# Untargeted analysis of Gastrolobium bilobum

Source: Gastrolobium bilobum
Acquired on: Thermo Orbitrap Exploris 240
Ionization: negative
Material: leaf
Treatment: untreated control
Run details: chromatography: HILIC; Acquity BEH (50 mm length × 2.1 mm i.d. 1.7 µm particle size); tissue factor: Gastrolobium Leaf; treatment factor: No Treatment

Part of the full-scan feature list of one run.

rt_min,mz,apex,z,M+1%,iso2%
1.38,631.1690,4.8e4,-,-,-
1.38,114.0309,5.6e5,-,-,-
1.38,140.0102,2.5e5,-,-,-
1.38,473.1248,2.2e5,1,17,-
1.38,275.8798,1.3e5,-,-,-
1.38,202.9288,1.3e5,-,-,-
1.38,257.9136,8.5e4,-,-,-
1.38,145.9308,6.8e4,-,-,-
1.38,231.8711,5.6e4,-,-,-
1.39,285.9086,3.2e5,-,-,-
1.39,97.0043,2.0e5,-,-,-
1.39,271.9213,1.0e5,-,-,-
1.39,331.9326,9.2e4,-,-,-
1.39,175.0612,8.6e4,-,-,-
1.39,227.8944,5.6e4,-,-,-
1.39,256.9616,4.7e5,-,-,-
1.39,321.0264,2.0e5,-,-,-
1.39,225.8973,1.7e5,-,-,-
1.39,415.0059,9.0e4,-,-,-
1.39,577.2685,6.8e4,-,-,-
1.39,369.0002,5.8e4,-,-,-
1.39,93.0079,5.4e5,-,-,-
1.39,221.0295,6.7e4,-,-,-
1.39,371.0006,5.7e4,-,-,-
1.39,225.0242,4.9e5,-,-,-
1.39,102.9488,1.5e5,-,-,-
1.39,315.8335,6.6e4,-,-,-
1.40,248.0800,2.1e5,2,30,-
1.40,353.0544,8.8e4,-,-,-
1.40,258.9618,7.7e4,-,-,-
1.40,406.1240,7.0e4,-,-,-
1.40,497.1672,5.3e4,-,-,-
1.40,68.9958,8.3e4,-,-,-
1.40,436.9876,5.8e4,-,-,-
1.40,386.9285,5.5e4,-,-,-
1.40,482.9928,5.1e4,-,-,-
1.40,336.8588,2.6e5,1,10,29
1.40,370.9544,1.4e5,-,-,-
1.40,254.9352,8.9e4,-,-,-
1.40,324.9492,5.0e4,-,-,-
1.40,341.8353,1.5e5,-,-,-
1.40,335.8910,1.3e5,-,-,-
1.40,325.8623,6.7e4,-,-,-
1.40,337.8434,5.8e4,-,-,-
1.40,168.0666,5.1e4,-,-,-
1.41,307.8560,5.5e4,-,-,-
1.41,251.0204,4.8e4,-,-,-
1.41,241.0721,7.4e4,-,-,-
1.41,549.2015,5.8e4,-,-,-
1.41,178.8152,4.9e4,-,-,-
1.41,451.1377,4.1e5,1,22,39
1.41,228.0726,1.6e5,-,-,-
1.41,166.8332,1.2e5,-,-,-
1.41,279.0697,1.1e5,-,-,-
1.41,529.1537,1.1e5,-,-,-
1.41,350.0732,7.5e4,-,-,-
1.41,561.0909,5.1e4,-,-,-
1.41,422.1307,5.1e4,-,-,-
1.41,201.0535,2.7e5,-,-,-
1.41,211.0824,2.4e5,-,-,-
1.41,165.0768,2.3e5,-,-,-
1.41,199.8867,1.1e5,-,-,-
1.41,136.9098,1.1e5,-,-,-
1.41,203.0506,8.9e4,-,-,-
1.41,366.8571,7.7e4,-,-,-
1.41,439.1822,7.0e4,-,-,-
1.41,51.2411,6.3e4,-,-,-
1.41,248.8872,5.4e4,-,-,-
1.42,207.9186,1.7e5,-,-,-
1.42,68.9957,9.0e4,-,-,-
1.42,159.8787,6.1e4,-,-,-
1.42,482.7893,5.9e4,-,-,-
1.42,216.8768,3.1e5,-,-,-
1.42,141.8681,1.4e5,-,-,-
1.42,188.8614,1.1e5,-,-,-
1.42,326.8300,1.0e5,-,-,-
1.42,326.9033,8.7e4,-,-,-
1.42,174.8650,6.7e4,-,-,-
1.42,385.8452,5.0e4,-,-,-
1.42,306.0579,4.9e4,-,-,-
1.42,486.7658,4.7e4,-,-,-
1.42,243.8994,4.7e4,-,-,-
1.42,339.8383,3.7e5,-,-,-
1.42,197.8898,3.5e5,-,-,-
1.42,180.8997,3.3e5,-,-,-
1.42,172.8679,2.9e5,-,-,-
1.42,185.8657,2.5e5,-,-,-
1.42,314.1094,2.1e5,-,-,-
1.42,297.1192,2.0e5,1,17,-
1.42,287.0902,1.3e5,-,-,-
1.42,157.8720,1.1e5,-,-,-
1.42,224.9087,1.0e5,-,-,-
1.42,253.0314,7.1e4,-,-,-
1.42,129.9758,5.8e4,-,-,-
1.42,197.9633,5.0e4,-,-,-
1.42,472.8338,5.0e4,-,-,-
1.42,191.8551,4.0e5,-,-,-
1.42,245.9842,1.5e5,-,-,-
1.42,126.8810,1.2e5,-,-,-
1.42,376.8124,1.2e5,-,-,-
1.42,241.8990,1.1e5,-,-,-
1.42,224.8035,7.1e4,-,-,-
1.42,197.8523,5.9e4,-,-,-
1.42,212.8847,5.7e4,-,-,-
1.43,146.9660,3.0e5,-,-,-
1.43,182.8966,1.3e5,-,-,-
1.43,143.8652,9.6e4,-,-,-
1.43,128.8781,9.4e4,-,-,-
1.43,408.8230,8.5e4,-,-,-
1.43,364.8723,7.5e4,-,-,-
1.43,170.8708,4.8e5,-,-,-
1.43,386.8413,3.4e5,1,15,25
1.43,258.9159,2.2e5,-,-,-
1.43,155.8742,1.5e5,-,-,-
1.43,158.8467,1.5e5,-,-,-
1.43,340.8367,1.5e5,-,-,-
1.43,263.0673,1.3e5,-,-,-
1.43,172.8305,9.2e4,-,-,-
1.43,421.1653,8.4e4,-,-,-
1.43,153.9000,7.8e4,-,-,-
1.43,316.7391,6.2e4,-,-,-
1.43,330.8072,5.8e4,-,-,-
1.43,404.8462,5.3e4,-,-,-
1.43,378.8102,4.7e4,-,-,-
1.44,170.8332,1.3e5,-,-,-
1.44,168.8363,8.3e4,-,-,-
1.44,384.8460,5.1e4,-,-,-
1.44,98.9067,8.8e4,-,-,-
1.44,159.8868,5.5e4,-,-,-
1.45,68.9958,9.3e4,-,-,-
1.45,147.0663,1.1e5,-,-,-
1.45,456.1722,7.1e4,-,-,-
1.45,345.0958,2.9e5,1,13,29
1.45,171.0663,2.9e5,-,-,-
1.45,669.1672,2.3e5,-,-,-
1.45,355.1247,2.1e5,1,16,-
1.45,69.3523,5.2e4,-,-,-
1.45,309.1192,5.1e4,-,-,-
1.45,69.2409,2.0e5,-,-,-
1.45,662.1405,8.1e4,-,-,-
1.45,626.1697,8.0e4,-,-,-
1.45,76.2405,5.1e4,-,-,-
1.46,423.1120,7.9e4,-,-,-
1.46,691.1490,5.0e4,-,-,-
1.46,80.0016,4.8e4,-,-,-
1.46,272.0888,9.3e4,-,-,-
1.46,216.0878,5.1e4,-,-,-
1.47,381.1150,5.1e4,-,-,-
1.47,187.0976,6.5e4,-,-,-
1.47,175.0612,2.1e5,-,-,-
1.47,343.1398,1.3e5,-,-,-
1.47,670.1707,9.3e4,-,-,-
1.47,69.3524,6.3e4,-,-,-
1.47,737.1546,5.3e4,-,-,-
1.48,355.1035,2.7e5,1,19,-
1.48,688.1632,1.1e5,-,-,-
1.48,173.0455,5.0e4,-,-,-
1.48,168.9810,4.9e4,-,-,-
1.48,371.1018,2.6e5,-,-,-
1.48,361.0730,1.7e5,-,-,-
1.48,98.9068,1.0e5,-,-,-
1.48,363.0701,7.6e4,-,-,-
1.48,197.0286,5.1e4,-,-,-
1.48,388.0920,6.1e5,1,14,-
1.48,204.0878,2.4e5,1,14,-
1.48,267.0835,8.9e4,-,-,-
1.48,263.9380,7.1e4,-,-,-
1.48,439.0892,6.2e4,-,-,-
1.49,269.0315,2.5e5,-,-,-
1.49,174.9028,6.0e4,-,-,-
1.49,85.0295,5.0e4,-,-,-
1.49,215.0393,6.3e4,-,-,-
1.49,222.9347,1.5e5,-,-,-
1.49,261.0003,1.5e5,-,-,-
1.49,251.0207,1.1e5,-,-,-
1.49,205.9323,8.7e4,-,-,-
1.49,144.9919,7.9e4,-,-,-
1.49,476.1442,5.4e4,-,-,-
1.49,423.1428,2.4e5,1,21,-
1.49,165.0226,1.3e5,-,-,-
1.49,501.1594,8.7e4,-,-,-
1.49,122.9755,4.9e4,-,-,-
1.50,455.1534,6.2e4,-,-,-
1.50,100.9050,4.8e4,-,-,-
1.50,421.1366,1.2e5,-,-,-
1.50,487.0909,1.0e5,-,-,-
1.50,513.0387,5.6e4,-,-,-
1.50,373.1170,6.2e4,-,-,-
1.50,425.1400,5.8e4,-,-,-
1.50,125.8999,4.9e4,-,-,-
1.51,130.0510,1.4e5,-,-,-
1.51,69.2409,7.6e4,-,-,-
1.51,230.1033,5.6e4,-,-,-
1.51,235.0823,1.2e5,-,-,-
1.51,123.9021,8.8e4,-,-,-
1.51,287.0084,5.4e4,-,-,-
1.51,94.9808,2.4e5,-,-,-
1.51,184.0615,1.8e5,-,-,-
1.51,390.1078,1.3e5,-,-,-
1.51,449.2030,1.2e5,-,-,-
1.51,322.0778,4.9e4,-,-,-
1.51,593.1512,3.0e5,1,33,-
1.51,118.9925,1.9e5,-,-,-
1.51,656.1470,6.8e4,-,-,-
1.52,166.0510,7.2e4,-,-,-
1.52,189.0403,6.2e4,-,-,-
1.52,161.0455,6.0e4,-,-,-
1.52,629.1283,5.5e4,-,-,-
1.52,306.0160,5.1e4,-,-,-
1.52,188.0352,1.6e5,-,-,-
1.52,227.0578,8.0e4,-,-,-
1.52,413.2183,2.4e5,1,18,-
1.52,253.9978,1.2e5,-,-,-
1.52,459.2235,8.2e4,-,-,-
1.52,190.8883,5.8e4,-,-,-
1.52,589.1560,5.7e4,-,-,-
1.52,101.0244,4.7e4,-,-,-
1.53,221.0667,1.2e5,-,-,-
1.53,209.0666,1.3e5,-,-,-
1.53,344.9677,8.9e4,-,-,-
1.53,181.0176,4.1e5,-,-,-
1.53,284.0623,2.6e5,-,-,-
1.53,342.9709,1.4e5,-,-,-
1.53,231.9433,1.0e5,-,-,-
1.53,226.0568,5.7e4,-,-,-
1.53,173.0045,5.6e4,-,-,-
1.53,189.9403,5.3e4,-,-,-
1.53,252.0512,4.7e4,-,-,-
1.53,363.0286,2.5e5,1,18,11
1.53,199.0379,2.3e5,-,-,-
1.53,323.0885,2.3e5,-,-,-
1.53,217.0982,1.5e5,-,-,-
1.53,391.0802,1.4e5,-,-,-
1.53,227.9998,1.2e5,-,-,-
1.53,352.9998,9.2e4,-,-,-
1.53,201.0349,8.7e4,-,-,-
1.53,259.0403,7.0e4,-,-,-
1.53,285.0855,5.9e4,-,-,-
1.53,231.9372,2.6e5,-,-,-
1.53,133.0506,2.4e5,-,-,-
1.53,418.0993,2.4e5,-,-,-
1.53,401.1089,1.8e5,-,-,-
1.53,257.0434,1.8e5,-,-,-
1.53,226.0123,7.9e4,-,-,-
1.53,431.0159,7.4e4,-,-,-
1.53,393.0773,6.8e4,-,-,-
1.54,228.9997,7.5e4,-,-,-
1.54,325.0781,5.3e4,-,-,-
1.54,197.8898,2.0e5,-,-,-
1.54,336.8588,1.5e5,-,-,-
1.54,338.8590,5.6e4,-,-,-
1.54,197.9631,5.1e4,-,-,-
1.54,63.9926,4.9e4,-,-,-
1.54,386.8413,2.4e5,-,-,-
1.54,376.8123,9.8e4,-,-,-
1.54,370.1142,7.8e4,-,-,-
1.54,146.9233,6.9e4,-,-,-
1.54,182.9991,4.8e4,-,-,-
1.54,93.0079,5.1e5,-,-,-
1.54,185.8657,2.3e5,-,-,-
1.54,361.0697,1.7e5,-,-,-
1.54,388.0887,1.6e5,-,-,-
1.54,371.0983,1.6e5,-,-,-
1.54,146.0347,5.7e4,-,-,-
1.55,214.8800,4.6e5,-,-,-
1.55,172.8678,3.5e5,-,-,-
1.55,388.8414,7.3e4,-,-,-
1.55,472.8332,5.8e4,-,-,-
1.55,180.8996,3.8e5,-,-,-
1.55,247.0723,9.7e4,-,-,-
1.55,153.9000,4.7e4,-,-,-
1.55,227.0552,9.1e4,-,-,-
1.55,243.1713,6.5e4,-,-,-
1.55,348.8590,6.0e4,-,-,-
1.55,68.9957,1.2e5,-,-,-
1.55,207.9186,8.5e4,-,-,-
1.55,199.8867,7.7e4,-,-,-
1.55,159.8787,6.7e4,-,-,-
1.55,404.8461,6.3e4,-,-,-
1.56,340.8374,1.4e5,-,-,-
1.56,274.8903,6.6e4,-,-,-
1.56,194.9243,5.2e4,-,-,-
1.56,342.8360,5.2e4,-,-,-
1.56,216.8769,1.6e5,-,-,-
1.56,126.8810,1.3e5,-,-,-
1.56,168.9894,7.9e4,-,-,-
1.56,387.1663,1.1e5,-,-,-
1.56,337.8433,8.1e4,-,-,-
1.56,174.8649,6.9e4,-,-,-
1.56,479.1409,5.7e4,-,-,-
1.56,330.0692,5.6e4,-,-,-
1.56,90.9998,3.9e5,-,-,-
1.56,75.0087,1.3e5,-,-,-
1.56,192.9287,1.3e5,-,-,-
1.56,143.8652,1.0e5,-,-,-
1.56,290.9445,5.2e4,-,-,-
1.56,230.9406,5.1e4,-,-,-
1.57,339.8383,4.9e5,-,-,-
1.57,267.0735,4.0e5,1,12,-
1.57,469.1116,7.0e4,-,-,-
1.57,496.1311,5.1e4,-,-,-
1.57,141.8681,1.6e5,-,-,-
1.57,157.8719,1.4e5,-,-,-
1.57,326.8299,9.2e4,-,-,-
1.57,335.0611,8.9e4,-,-,-
1.57,229.8742,7.3e4,-,-,-
1.57,378.8101,4.9e4,-,-,-
1.57,132.9918,2.2e5,-,-,-
1.57,245.9843,1.7e5,-,-,-
1.57,188.8615,1.2e5,-,-,-
1.57,136.9098,1.1e5,-,-,-
1.57,68.9958,1.0e5,-,-,-
1.57,161.0091,7.8e4,-,-,-
1.58,93.0079,5.0e5,-,-,-
1.58,271.9213,5.3e4,-,-,-
1.58,260.9163,5.0e4,-,-,-
1.58,202.9290,7.2e4,-,-,-
1.58,236.8305,5.8e4,-,-,-
1.58,184.9843,4.9e4,-,-,-
1.58,182.8966,1.2e5,-,-,-
1.58,150.0421,1.1e5,-,-,-
1.58,142.9817,1.1e5,-,-,-
1.58,66.0098,9.9e4,-,-,-
1.58,327.8590,6.8e4,-,-,-
1.58,240.8708,6.3e4,-,-,-
1.58,509.2238,5.3e4,-,-,-
1.58,100.9336,3.8e5,-,-,-
1.58,147.0663,1.3e5,-,-,-
1.58,225.8974,4.7e4,-,-,-
1.59,231.9372,2.6e5,-,-,-
1.59,155.8742,2.4e5,-,-,-
1.59,138.8601,2.1e5,-,-,-
1.59,389.1818,1.6e5,-,-,-
1.59,275.0774,1.3e5,-,-,-
1.59,280.0462,1.0e5,-,-,-
1.59,178.8151,4.8e4,-,-,-
1.59,175.0248,1.3e5,-,-,-
1.59,330.8070,6.3e4,-,-,-
1.59,174.9562,6.2e4,-,-,-
1.59,189.9315,5.1e4,-,-,-
1.59,217.0298,1.5e5,-,-,-
1.59,325.8621,1.3e5,-,-,-
1.59,175.9418,7.6e4,-,-,-
1.59,239.9030,6.8e4,-,-,-
1.59,411.1063,6.0e4,-,-,-
1.59,248.9596,5.9e4,-,-,-
1.59,342.8770,5.3e4,-,-,-
1.59,438.1252,5.2e4,-,-,-
1.60,258.9159,2.9e5,-,-,-
1.60,226.8012,7.5e4,-,-,-
1.60,274.8905,6.1e4,-,-,-
1.60,146.0346,5.8e4,-,-,-
1.60,242.0518,2.1e5,-,-,-
1.60,341.8352,2.1e5,-,-,-
1.60,408.8232,1.0e5,-,-,-
1.60,311.1139,9.0e4,-,-,-
1.60,227.0585,8.7e4,-,-,-
1.60,179.0561,7.5e4,-,-,-
1.60,197.8522,6.2e4,-,-,-
1.60,180.9731,5.5e4,-,-,-
1.60,195.8552,4.7e4,-,-,-
1.60,215.0328,4.3e5,-,-,-
1.60,266.0894,2.6e5,-,-,-
1.60,189.9403,7.5e4,-,-,-
1.60,146.9660,3.0e5,-,-,-
1.60,183.9919,2.4e5,1,20,-
1.60,166.9937,7.9e4,-,-,-
1.60,302.0660,6.6e4,-,-,-
1.60,293.0490,6.3e4,-,-,-
1.60,334.0770,5.2e4,-,-,-
1.60,153.0306,4.9e4,-,-,-
1.61,214.0569,1.6e5,-,-,-
1.61,68.9958,1.1e5,-,-,-
1.61,157.9313,9.8e4,-,-,-
1.61,126.9050,6.4e4,-,-,-
1.61,472.8333,5.8e4,-,-,-
1.61,255.9268,5.8e4,-,-,-
1.61,188.9415,1.9e5,-,-,-
1.61,358.0990,1.5e5,-,-,-
1.61,341.1088,8.6e4,-,-,-
1.61,234.7614,7.5e4,-,-,-
1.61,331.9325,6.9e4,-,-,-
1.61,210.9313,5.2e4,-,-,-
1.61,234.8722,5.1e4,-,-,-
1.61,189.0350,3.1e5,-,-,-
1.61,151.0612,2.1e5,-,-,-
1.61,144.9774,1.3e5,-,-,-
1.61,224.8035,1.0e5,-,-,-
1.61,79.0176,4.9e4,-,-,-
1.61,197.0667,3.0e5,-,-,-
1.61,248.9218,1.5e5,-,-,-
1.61,272.8829,5.4e4,-,-,-
1.61,141.9364,5.2e4,-,-,-
1.62,144.9235,6.2e5,-,-,-
1.62,250.0721,5.2e5,1,13,-
1.62,469.1116,2.2e5,1,28,44
1.62,479.1406,2.0e5,-,-,-
1.62,496.1310,1.7e5,-,-,-
1.62,265.0540,1.2e5,-,-,-
1.62,318.9798,1.0e5,-,-,-
